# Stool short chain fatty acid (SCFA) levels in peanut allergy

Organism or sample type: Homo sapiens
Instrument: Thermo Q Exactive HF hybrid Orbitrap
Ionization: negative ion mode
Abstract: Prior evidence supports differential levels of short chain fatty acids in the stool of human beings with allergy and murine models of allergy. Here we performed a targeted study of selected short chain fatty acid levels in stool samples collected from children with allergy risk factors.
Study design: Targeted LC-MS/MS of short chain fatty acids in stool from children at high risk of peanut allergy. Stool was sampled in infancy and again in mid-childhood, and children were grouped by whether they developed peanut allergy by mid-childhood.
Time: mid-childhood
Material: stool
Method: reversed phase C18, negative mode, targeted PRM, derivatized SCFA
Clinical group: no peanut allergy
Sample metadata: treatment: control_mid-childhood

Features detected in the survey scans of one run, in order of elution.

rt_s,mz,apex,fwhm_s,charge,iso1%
312,396.9538,1.8e4,3,-,-
312,398.9514,1.6e4,3,-,-
312,397.9724,1.3e4,4,-,-
312,364.9724,8.8e3,4,-,-
312,278.9215,8.8e3,36,-,-
312,332.0634,8.3e3,3,-,-
312,465.9598,7.9e3,2,-,-
312,457.0126,6.7e3,4,-,-
312,339.1002,6.5e3,5,-,-
312,373.0043,5.9e3,2,-,-
312,154.9319,5.2e3,23,-,-
312,333.9296,4.7e3,14,-,-
312,389.0250,2.2e4,3,-,-
312,196.9464,1.7e4,15,-,-
312,367.0428,9.5e3,4,-,-
312,391.0221,8.0e3,3,-,-
312,400.9489,7.2e3,2,-,-
312,316.8875,5.2e3,21,-,-
313,381.0147,1.7e4,4,-,-
313,461.0244,1.7e4,3,-,-
313,288.9006,1.1e4,65,-,-
313,371.0061,1.1e4,4,-,-
313,432.9913,6.2e3,3,-,-
313,375.0925,5.3e3,2,-,-
313,363.0038,5.3e3,3,-,-
313,319.8879,4.8e3,2,-,-
313,165.0185,1.7e4,95,-,-
313,383.0377,9.9e3,4,-,-
313,166.9260,9.9e3,14,-,-
313,369.9982,8.6e3,3,-,-
313,457.9839,7.9e3,4,-,-
313,416.0441,6.7e3,2,-,-
313,201.9057,5.4e3,31,-,-
313,179.0343,4.8e3,17,-,-
313,285.8530,4.6e3,2,-,-
313,285.9270,4.6e3,18,-,-
313,316.8747,3.9e3,3,-,-
313,383.0282,1.2e4,3,-,-
313,347.0402,4.7e3,3,-,-
313,295.2047,4.7e3,3,-,-
313,216.9091,4.5e3,11,-,-
313,204.9663,4.2e3,7,-,-
313,215.9262,4.0e3,5,-,-
314,157.8714,1.0e4,2,-,-
314,186.1129,5.3e3,3,-,-
314,358.8200,4.8e3,10,-,-
314,438.8742,4.3e3,5,-,-
314,158.0143,4.0e3,3,-,-
314,186.0014,6.0e3,17,-,-
314,195.0600,4.6e3,14,-,-
314,387.1149,4.2e3,2,-,-
314,208.9732,3.9e3,2,-,-
314,223.7982,4.1e3,3,-,-
314,236.8777,3.8e3,2,-,-
315,154.8976,6.3e3,28,-,-
315,280.9195,5.4e3,11,-,-
315,267.0464,4.7e3,10,-,-
315,218.9631,4.4e3,5,-,-
315,264.9093,6.2e3,2,-,-
315,272.0351,5.0e3,3,-,-
315,231.8536,4.6e3,8,-,-
315,318.8751,5.0e3,29,-,-
315,194.9881,4.4e3,18,-,-
315,257.0491,4.3e3,5,-,-
315,274.9605,3.7e3,4,-,-
315,251.0786,5.9e3,3,-,-
315,255.8818,5.0e3,12,-,-
315,339.1003,4.4e3,2,-,-
315,159.8859,3.9e3,5,-,-
316,433.8369,5.2e3,3,-,-
316,240.9028,4.5e3,26,-,-
316,196.9463,1.4e4,2,-,-
316,329.8387,6.8e3,20,-,-
316,189.0295,3.8e3,4,-,-
316,290.8988,5.4e3,8,-,-
316,210.9495,5.1e3,18,-,-
316,198.8849,4.6e3,1,-,-
316,307.8751,4.1e3,7,-,-
317,329.9374,3.9e3,4,-,-
317,171.8312,4.5e3,3,-,-
317,428.0926,4.2e3,3,-,-
317,196.9463,1.3e4,1,-,-
317,311.8521,4.5e3,12,-,-
317,356.8881,3.9e3,3,-,-
317,206.0568,3.8e3,6,-,-
317,164.0457,5.7e3,25,-,-
317,303.1676,4.6e3,3,-,-
317,385.8679,4.1e3,4,-,-
317,171.1019,4.1e3,10,-,-
317,303.9377,4.0e3,10,-,-
317,248.8906,3.8e3,1,-,-
317,235.9623,3.8e3,3,-,-
318,360.1052,1.5e4,5,-,-
318,402.8990,4.3e3,7,-,-
318,398.8868,4.0e3,5,-,-
318,343.8937,5.4e3,27,-,-
318,307.1050,4.2e3,1,-,-
318,161.0448,4.1e3,5,-,-
318,405.8765,4.1e3,3,-,-
318,157.8715,1.1e4,6,-,-
318,264.9095,4.3e3,7,-,-
318,204.9365,4.1e3,3,-,-
318,193.9262,4.1e3,8,-,-
318,272.9212,3.7e3,3,-,-
319,196.9464,1.6e4,17,-,-
319,334.8807,4.5e3,11,-,-
319,365.8894,6.4e3,7,-,-
319,173.1176,3.8e3,9,-,-
319,180.9229,8.1e3,21,-,-
319,230.8998,5.3e3,30,-,-
319,244.8881,4.9e3,28,-,-
319,288.9533,4.7e3,8,-,-
319,298.8875,4.2e3,2,-,-
319,350.0609,4.2e3,2,-,-
319,186.1130,3.9e3,8,-,-
319,282.0733,2.4e4,3,-,-
319,181.0153,6.4e3,4,-,-
319,255.9219,5.2e3,29,-,-
319,339.1003,4.9e3,5,-,-
319,256.9208,4.9e3,5,-,-
319,321.9118,4.9e3,6,-,-
319,464.8789,4.3e3,8,-,-
319,290.9034,4.2e3,5,-,-
319,348.8594,4.1e3,2,-,-
319,353.8568,3.9e3,5,-,-
320,157.8715,9.4e3,3,-,-
320,372.9045,7.3e3,2,-,-
320,160.9146,6.3e3,18,-,-
320,247.8848,4.4e3,4,-,-
320,208.9733,3.8e3,4,-,-
320,311.8336,3.7e3,5,-,-
320,223.9180,4.1e3,2,-,-
320,488.2608,7.5e3,3,-,-
320,154.9457,4.0e3,11,-,-
320,254.8922,3.7e3,3,-,-
321,219.9230,1.2e4,3,-,-
321,221.9208,6.8e3,3,-,-
321,176.8835,5.0e3,7,-,-
321,164.0345,4.6e3,9,-,-
321,483.2690,4.2e3,2,-,-
321,324.9428,4.2e3,21,-,-
321,166.9071,4.0e3,4,-,-
321,390.8747,3.9e3,4,-,-
321,456.2501,9.7e3,3,-,-
321,336.8910,4.9e3,6,-,-
321,159.9644,4.0e3,3,-,-
321,231.8632,4.0e3,12,-,-
321,418.8463,3.8e3,7,-,-
321,433.8369,3.7e3,4,-,-
321,159.8860,4.1e3,4,-,-
321,462.8793,4.0e3,10,-,-
321,373.9054,3.8e3,3,-,-
322,207.9185,7.2e3,3,-,-
322,215.9262,4.0e3,9,-,-
322,329.9374,3.8e3,1,-,-
322,390.1160,6.6e3,3,-,-
322,348.1681,5.3e3,3,-,-
322,258.0385,3.9e3,7,-,-
322,235.8609,1.2e4,4,-,-
322,344.1101,6.2e3,3,-,-
322,353.2025,5.7e3,2,-,-
323,395.9088,4.4e3,10,-,-
323,257.8192,4.3e3,14,-,-
323,398.8869,3.9e3,7,-,-
323,304.0899,9.6e3,4,-,-
323,303.9321,6.4e3,12,-,-
323,367.0017,4.9e3,2,-,-
323,194.9365,4.2e3,5,-,-
323,350.1838,9.7e3,3,-,-
323,216.0128,4.2e3,3,-,-
323,208.9606,4.0e3,2,-,-
323,390.8748,3.7e3,2,-,-
323,331.1090,1.3e4,3,-,-
323,336.1008,8.9e3,3,-,-
323,365.0039,8.0e3,4,-,-
323,226.9004,5.4e3,16,-,-
323,464.8790,3.7e3,5,-,-
324,235.9901,1.3e4,12,-,-
324,163.0393,4.3e3,14,-,-
324,174.9963,8.3e3,12,-,-
324,207.9839,6.7e3,26,-,-
324,376.9040,4.8e3,16,-,-
324,410.8129,4.5e3,5,-,-
324,333.0820,4.2e3,2,-,-
324,301.0711,3.9e3,3,-,-
324,284.9248,3.7e3,5,-,-
324,328.0901,6.4e3,4,-,-
324,238.0831,5.2e3,3,-,-
324,231.8712,4.0e3,5,-,-
324,416.8472,3.7e3,4,-,-
324,283.0872,7.6e3,3,-,-
324,198.8849,5.2e3,9,-,-
325,220.9655,1.1e4,29,-,-
325,242.8747,3.7e3,2,-,-
325,213.8873,5.1e3,17,-,-
325,180.9119,3.6e3,4,-,-
325,402.8990,5.5e3,5,-,-
325,325.9067,4.5e3,4,-,-
325,210.9496,4.4e3,2,-,-
325,339.1003,4.1e3,3,-,-
325,303.9377,3.8e3,3,-,-
326,320.8911,6.7e3,32,-,-
326,280.9195,4.0e3,5,-,-
326,198.1131,3.7e3,4,-,-
326,319.8878,4.9e3,15,-,-
326,323.9094,4.6e3,26,-,-
326,218.9341,3.8e3,6,-,-
327,261.8925,5.4e3,14,-,-
327,355.8619,4.5e3,6,-,-
327,204.9019,4.0e3,2,-,-
327,263.8895,3.8e3,8,-,-
327,239.1286,5.9e3,17,-,-
327,186.0014,3.8e3,6,-,-
327,267.0464,4.8e3,9,-,-
327,217.1079,3.9e3,2,-,-
327,208.9732,3.9e3,4,-,-
327,288.9533,4.8e3,4,-,-
327,164.0345,4.5e3,8,-,-
327,336.1682,4.3e3,2,-,-
327,256.9208,3.7e3,2,-,-
327,235.9623,3.7e3,3,-,-
328,157.8714,9.0e3,9,-,-
328,235.8635,6.8e3,5,-,-
328,489.8713,4.4e3,16,-,-
328,321.9118,6.2e3,9,-,-
328,327.8595,5.2e3,10,-,-
329,201.0764,4.6e3,2,-,-
329,405.8766,3.9e3,5,-,-
329,207.0117,8.7e3,4,-,-
329,200.1287,3.7e3,5,-,-
330,163.8966,5.2e3,20,-,-
330,261.0478,4.5e3,2,-,-
330,294.9854,4.2e3,6,-,-
330,290.8988,3.9e3,8,-,-
330,255.8817,3.6e3,5,-,-
330,368.9903,2.2e4,4,-,-
330,323.9644,7.0e3,3,-,-
330,180.9304,5.7e3,7,-,-
330,154.0137,4.7e3,15,-,-
330,174.9155,4.3e3,5,-,-
330,311.8521,4.2e3,2,-,-
330,263.8895,4.0e3,2,-,-
330,225.0645,1.6e4,3,-,-
330,360.0429,1.2e4,3,-,-
330,262.0415,1.1e4,3,-,-
330,436.9778,8.9e3,3,-,-
330,390.9017,5.3e3,12,-,-
330,261.8925,5.0e3,13,-,-
330,168.9231,4.8e3,6,-,-
330,334.8808,4.4e3,16,-,-
330,322.0447,7.4e3,4,-,-
330,322.0353,5.1e3,3,-,-
330,163.0392,4.3e3,4,-,-
331,321.9664,1.1e4,4,-,-
331,354.0259,5.7e3,2,-,-
331,171.1019,4.5e3,11,-,-
331,282.0265,4.2e3,2,-,-
331,231.8711,4.1e3,5,-,-
331,218.9631,3.9e3,2,-,-
331,294.1099,1.5e4,3,-,-
331,324.9537,7.5e3,3,-,-
331,190.9041,5.6e3,32,-,-
331,152.0456,3.9e3,3,-,-
331,200.9858,3.7e3,5,-,-
331,298.8875,3.9e3,2,-,-
332,354.8959,5.2e3,7,-,-
332,275.9939,4.2e3,6,-,-
332,283.9294,4.7e3,12,-,-
332,303.9321,4.7e3,13,-,-
332,180.8122,4.4e3,4,-,-
332,208.9732,4.1e3,5,-,-
332,462.8793,3.9e3,12,-,-
332,492.8059,3.9e3,3,-,-
332,279.9379,5.6e3,9,-,-
332,385.8681,4.0e3,2,-,-
333,173.0812,2.1e4,56,-,-
333,194.9460,4.6e3,12,-,-
333,321.9117,3.7e3,6,-,-
333,181.0378,1.4e4,9,-,-
333,162.9816,4.3e3,8,-,-
333,204.9663,4.1e3,4,-,-
333,255.8817,3.7e3,6,-,-
333,193.9262,4.5e3,17,-,-
333,280.9274,6.9e3,9,-,-
333,225.0617,5.6e3,30,-,-
333,246.1639,5.4e3,10,-,-
333,283.9543,5.1e3,24,-,-
333,277.9360,4.5e3,8,-,-
333,393.8498,4.4e3,6,-,-
333,410.8128,4.0e3,3,-,-
333,184.8953,3.6e3,5,-,-
334,186.0013,4.5e3,6,-,-
334,327.9213,8.0e3,71,-,-
334,277.9401,7.6e3,9,-,-
334,254.9057,5.6e3,22,-,-
334,329.9373,4.9e3,5,-,-
334,180.8125,4.8e3,4,-,-
334,340.8863,4.4e3,22,-,-
334,278.0185,4.1e3,5,-,-
334,274.9605,3.9e3,9,-,-
334,218.0149,1.1e4,7,-,-
334,191.9312,6.1e3,21,-,-
334,387.8755,5.0e3,8,-,-
334,402.8991,4.4e3,11,-,-
334,316.8748,4.3e3,19,-,-
334,311.8521,4.3e3,5,-,-
334,358.8199,4.2e3,3,-,-
335,392.9518,6.5e3,10,-,-
335,194.9365,4.9e3,9,-,-
335,280.9195,4.9e3,7,-,-
335,215.9262,4.7e3,4,-,-
335,155.0453,3.7e3,2,-,-
335,243.0370,2.5e4,9,-,-
335,154.9457,4.7e3,11,-,-
335,352.0765,1.3e4,5,-,-
335,373.9055,3.9e3,2,-,-
336,295.0377,2.4e4,9,-,-
336,207.8774,5.9e3,7,-,-
336,211.0972,5.7e3,28,-,-
336,336.8907,4.1e3,3,-,-
336,316.8489,3.7e3,2,-,-
336,289.8903,3.6e3,2,-,-
336,182.9766,1.1e4,99,-,-
336,442.8943,8.2e3,31,-,-
336,324.9641,5.6e3,6,-,-
336,256.9207,3.7e3,4,-,-
336,377.8441,5.8e3,7,-,-
336,189.0763,4.2e3,5,-,-
336,208.9605,3.9e3,4,-,-
336,180.0842,7.9e3,6,-,-
336,171.0193,4.5e3,7,-,-
336,216.0129,4.0e3,2,-,-
337,388.0378,5.5e3,4,-,-
337,199.0971,4.9e3,12,-,-
337,385.9393,4.1e3,4,-,-
337,347.9424,3.9e3,3,-,-
337,180.9229,7.4e3,7,-,-
337,310.0214,6.2e3,4,-,-
337,342.0321,5.1e3,4,-,-
337,253.0598,4.7e3,2,-,-
337,179.9990,4.6e3,2,-,-
337,360.9746,3.7e3,2,-,-
337,157.8715,9.7e3,9,-,-
337,180.9301,6.6e3,1,-,-
338,193.9318,5.3e3,10,-,-
338,430.9286,5.1e3,6,-,-
338,159.8685,4.8e3,24,-,-
338,198.1130,4.5e3,9,-,-
338,159.8860,4.3e3,7,-,-
338,368.8899,1.0e4,54,-,-
338,174.9966,8.1e3,6,-,-
338,385.8680,4.5e3,5,-,-
338,366.1785,5.0e3,1,-,-
338,154.9319,4.3e3,10,-,-
338,316.8749,4.1e3,3,-,-
338,204.9364,3.7e3,6,-,-
339,267.0465,4.6e3,4,-,-
339,325.9067,4.3e3,2,-,-
339,200.9401,4.2e3,3,-,-
339,375.1426,4.2e3,1,-,-
339,210.9496,4.4e3,15,-,-
339,288.9533,4.3e3,3,-,-
339,268.9072,3.8e3,6,-,-
339,194.9882,3.7e3,5,-,-
339,196.9464,1.6e4,6,-,-
339,263.8895,3.9e3,7,-,-
339,207.0508,6.8e3,29,-,-
339,329.1370,4.6e3,2,-,-
339,328.8946,4.4e3,9,-,-
339,395.9615,4.3e3,5,-,-
340,375.8439,6.3e3,29,-,-
340,324.9427,5.3e3,3,-,-
340,224.8033,4.0e3,5,-,-
340,365.8894,4.9e3,3,-,-
340,244.9477,4.9e3,28,-,-
340,389.8917,4.6e3,13,-,-
340,329.9373,3.9e3,3,-,-
341,382.0871,1.3e4,2,-,-
341,411.8550,5.8e3,28,-,-
341,489.8714,4.3e3,10,-,-
341,168.9231,4.1e3,7,-,-
341,319.8879,4.0e3,6,-,-
341,356.9243,3.7e3,3,-,-
341,346.1159,1.3e4,3,-,-
341,157.8715,1.2e4,3,-,-
341,180.9297,6.4e3,7,-,-
341,336.1681,5.5e3,1,-,-
341,173.1176,3.9e3,2,-,-
341,164.0345,4.6e3,7,-,-
341,171.1019,4.3e3,3,-,-
341,217.1078,4.1e3,2,-,-
341,438.8741,3.9e3,3,-,-
341,324.0951,1.6e4,3,-,-
341,180.8125,5.8e3,3,-,-
341,273.0632,4.6e3,3,-,-
342,401.9257,7.3e3,19,-,-
342,311.9346,6.8e3,30,-,-
342,354.8960,4.5e3,3,-,-
342,235.8625,1.1e4,3,-,-
342,308.9164,1.1e4,32,-,-
